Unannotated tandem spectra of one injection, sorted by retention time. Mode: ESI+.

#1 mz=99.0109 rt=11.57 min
# mz	Intensity
87.002	68
90.946	28
96.009	100

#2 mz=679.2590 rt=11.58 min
# mz	Intensity
163.073	5
337.057	5
337.100	35
365.131	100
389.725	10
405.734	10
407.937	9
454.919	7
543.762	5
545.551	8
545.738	6
559.748	6
562.697	5
578.237	7
624.708	5
624.813	6
642.013	8
642.741	9

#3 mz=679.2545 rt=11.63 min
# mz	Intensity
337.106	59
337.163	7
338.110	18
365.101	8
365.137	100
366.138	10
367.137	8
367.186	8
405.019	7
409.447	8
448.272	6
461.096	5
470.802	9
498.710	9
547.797	7
556.793	6
586.381	7
600.696	8
613.272	7
619.740	8
627.585	7
657.176	7

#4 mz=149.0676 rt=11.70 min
# mz	Intensity
105.033	100
106.037	11
113.096	7
121.975	5
122.019	5
131.010	6
140.952	9
146.970	7

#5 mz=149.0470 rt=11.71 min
# mz	Intensity
95.047	4
102.052	4
104.012	5
105.035	100
106.041	5
122.020	4
131.010	5
132.012	9

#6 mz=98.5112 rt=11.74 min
# mz	Intensity
78.000	12
78.999	7
87.004	100
88.025	7
90.946	7
90.958	10
96.010	59
96.104	8
97.007	10

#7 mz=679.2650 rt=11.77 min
# mz	Intensity
140.071	6
192.900	8
255.149	8
337.104	63
338.108	11
339.839	5
365.138	100
366.138	17
367.141	10
376.822	6
404.812	5
409.804	5
416.684	9
422.768	5
459.682	5
490.678	5
493.954	8
500.664	6
501.305	7
521.164	8
530.515	6
533.733	7
554.732	6
566.195	7
572.838	5
581.047	5
597.940	5
598.102	8
598.924	5
605.372	7
608.811	5
618.886	7
628.069	6
634.805	5
636.565	5
666.652	7

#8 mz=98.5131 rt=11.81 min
# mz	Intensity
77.983	8
78.003	13
87.004	62
88.005	12
95.983	6
96.009	100

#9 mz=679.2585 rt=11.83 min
# mz	Intensity
149.058	4
150.069	7
153.053	6
254.870	4
265.249	5
337.105	56
338.123	8
365.029	7
365.057	9
365.136	100
366.137	18
372.873	5
402.780	5
405.026	6
407.012	5
445.384	7
488.934	5
492.701	6
502.802	8
520.825	4
523.658	9
537.632	6
545.995	7
551.667	4
558.663	4
561.669	5
578.344	6
579.200	6
606.635	4
628.678	6
637.527	4
641.320	5
657.748	7
664.596	6

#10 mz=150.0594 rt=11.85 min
# mz	Intensity
103.037	6
104.010	5
105.033	100
106.038	12
126.983	5
128.019	6
140.951	4
145.109	5
145.946	6

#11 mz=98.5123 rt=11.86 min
# mz	Intensity
81.071	11
82.098	14
87.003	100
90.946	11
96.008	20

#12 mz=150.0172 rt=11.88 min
# mz	Intensity
83.048	12
89.061	9
105.033	100
106.039	37
121.924	11
132.105	11
150.013	35

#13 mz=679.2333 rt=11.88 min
# mz	Intensity
103.906	12
163.072	7
167.107	8
337.062	8
337.104	67
338.105	25
359.007	4
365.138	100
365.201	6
366.146	34
390.101	5
399.098	5
411.854	6
417.790	5
438.703	5
467.013	4
480.879	6
485.235	4
488.733	4
512.801	4
513.677	5
528.793	7
562.316	5
578.903	4
579.698	6
600.827	5
621.796	7
628.517	4
632.898	4
638.902	4
649.952	5
651.571	5
656.618	4

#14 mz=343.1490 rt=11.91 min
# mz	Intensity
105.032	44
106.035	3
107.037	3
149.054	3
152.902	3
163.050	6
163.075	100
164.080	19
165.077	3
172.965	2
204.929	3
221.101	3
246.982	2
253.887	3
257.012	2
266.005	3
297.869	5
298.029	2
300.885	4
307.893	3
314.875	2

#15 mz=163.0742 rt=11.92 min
# mz	Intensity
105.034	100
106.038	6
115.977	7
117.052	8
132.052	5
139.981	16
149.011	6
163.077	90

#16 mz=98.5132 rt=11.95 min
# mz	Intensity
74.948	26
87.005	100
88.955	14
96.010	100
97.012	56

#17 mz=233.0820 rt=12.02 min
# mz	Intensity
105.034	12
111.048	2
145.967	3
161.012	3
167.946	2
170.916	2
178.994	3
185.898	3
188.921	2
189.944	2
193.927	2
200.009	3
201.929	3
209.074	8
209.945	8
210.932	7
211.940	13
215.009	2
215.910	2
218.051	2
220.026	2
221.962	3
229.950	4
233.079	100

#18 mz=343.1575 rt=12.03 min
# mz	Intensity
95.056	6
105.033	10
106.039	7
118.074	3
163.076	100
164.080	15
168.990	2
172.013	3
210.864	4
220.918	2
221.991	2
238.977	2
244.956	2
254.850	2
256.848	3
259.852	2
260.173	4
261.000	3
261.084	2
265.009	2
276.824	3
279.870	3
281.893	2
283.022	5
289.054	3
295.866	3
300.830	2
306.875	3
307.361	3
309.200	3
315.872	3
322.828	3
327.211	2
341.270	3

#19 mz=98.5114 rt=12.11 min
# mz	Intensity
87.005	63
88.008	14
88.954	18
95.011	11
96.009	100
97.010	19

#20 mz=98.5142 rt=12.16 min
# mz	Intensity
78.003	82
87.006	99
90.945	31
96.013	100

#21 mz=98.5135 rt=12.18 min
# mz	Intensity
77.999	6
86.008	11
87.005	100
90.948	12
96.009	97

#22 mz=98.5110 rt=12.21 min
# mz	Intensity
86.929	4
87.005	45
95.011	6
95.026	6
96.009	100

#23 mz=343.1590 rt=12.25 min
# mz	Intensity
105.034	20
149.058	3
160.949	3
163.035	2
163.075	100
164.081	16
165.075	3
212.940	3
217.981	2
221.109	2
230.995	3
250.931	3
277.867	2
282.988	2
287.923	2
299.870	4
304.133	2
311.908	2
316.881	3
322.025	4
322.186	3
326.209	3
327.251	3
338.796	3

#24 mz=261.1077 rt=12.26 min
# mz	Intensity
127.075	7
197.016	6
214.911	9
230.128	10
238.904	7
261.109	100

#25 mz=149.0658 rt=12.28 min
# mz	Intensity
88.015	5
104.012	7
105.034	100
106.036	23
122.017	4
130.086	4
132.003	7

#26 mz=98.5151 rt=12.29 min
# mz	Intensity
87.003	47
96.009	100
97.009	8

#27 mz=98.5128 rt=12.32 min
# mz	Intensity
80.971	7
82.999	9
86.007	17
86.914	6
87.005	71
90.948	15
95.011	10
96.009	100
97.008	6

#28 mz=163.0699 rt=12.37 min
# mz	Intensity
83.087	13
105.032	100
106.028	12
117.981	8
138.988	9

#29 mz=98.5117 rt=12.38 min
# mz	Intensity
77.999	7
86.009	5
87.005	75
95.011	5
96.009	100

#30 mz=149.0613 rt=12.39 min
# mz	Intensity
80.943	1
105.033	13
113.960	1
115.092	1
130.005	1
131.999	1
149.060	100

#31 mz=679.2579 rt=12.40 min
# mz	Intensity
105.034	3
107.047	6
110.109	4
149.066	8
178.998	3
191.002	4
246.944	6
298.908	4
337.104	37
338.109	14
345.160	4
364.890	4
365.137	100
366.140	26
425.721	4
435.838	5
440.786	4
456.295	3
457.058	4
467.012	3
484.490	3
518.699	3
527.888	4
531.203	6
572.687	3
573.144	5
581.973	4
586.365	4
586.413	3
609.836	6
614.394	5
621.614	3
634.818	6
634.903	3
653.469	3
655.695	3

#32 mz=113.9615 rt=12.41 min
# mz	Intensity
85.943	8
90.947	100
91.946	7
99.098	5
100.941	14
108.956	17
113.962	99

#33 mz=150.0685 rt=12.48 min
# mz	Intensity
80.991	9
96.053	14
105.032	100
106.025	6
122.010	5
122.094	10
126.954	6
132.091	8
140.950	8

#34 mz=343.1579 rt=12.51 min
# mz	Intensity
105.033	28
106.037	6
109.099	3
151.991	2
163.075	100
164.080	22
177.036	2
180.951	2
199.995	2
244.949	2
250.883	2
275.873	4
285.898	3
292.847	3
309.209	2
328.894	2

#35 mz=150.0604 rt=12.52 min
# mz	Intensity
84.960	6
105.033	100
108.991	8
123.965	9
126.970	5
144.985	8
150.062	67

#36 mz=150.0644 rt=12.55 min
# mz	Intensity
77.038	8
90.903	7
105.034	100
106.037	14
107.040	8
122.018	17
128.012	8
146.027	7
150.062	95

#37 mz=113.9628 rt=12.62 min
# mz	Intensity
85.027	5
90.947	37
100.941	6
108.960	8
113.964	100

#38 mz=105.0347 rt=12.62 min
# mz	Intensity
95.052	13
105.034	100

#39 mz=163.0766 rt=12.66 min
# mz	Intensity
105.033	58
106.046	6
130.044	7
139.979	11
146.932	8
163.075	100

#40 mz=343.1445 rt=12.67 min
# mz	Intensity
98.057	3
102.133	3
105.033	29
106.032	3
150.063	4
162.866	3
163.076	100
164.077	18
169.082	3
174.882	3
182.979	3
197.019	4
214.925	3
239.002	3
245.955	4
263.845	4
264.914	4
264.946	3
269.108	3
283.030	2
287.071	3
300.923	2
306.943	4
337.419	4
341.237	3
341.262	4

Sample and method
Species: Homo sapiens
Mass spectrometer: maXis
This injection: material: feces
Title: Danone fermentation study
Repository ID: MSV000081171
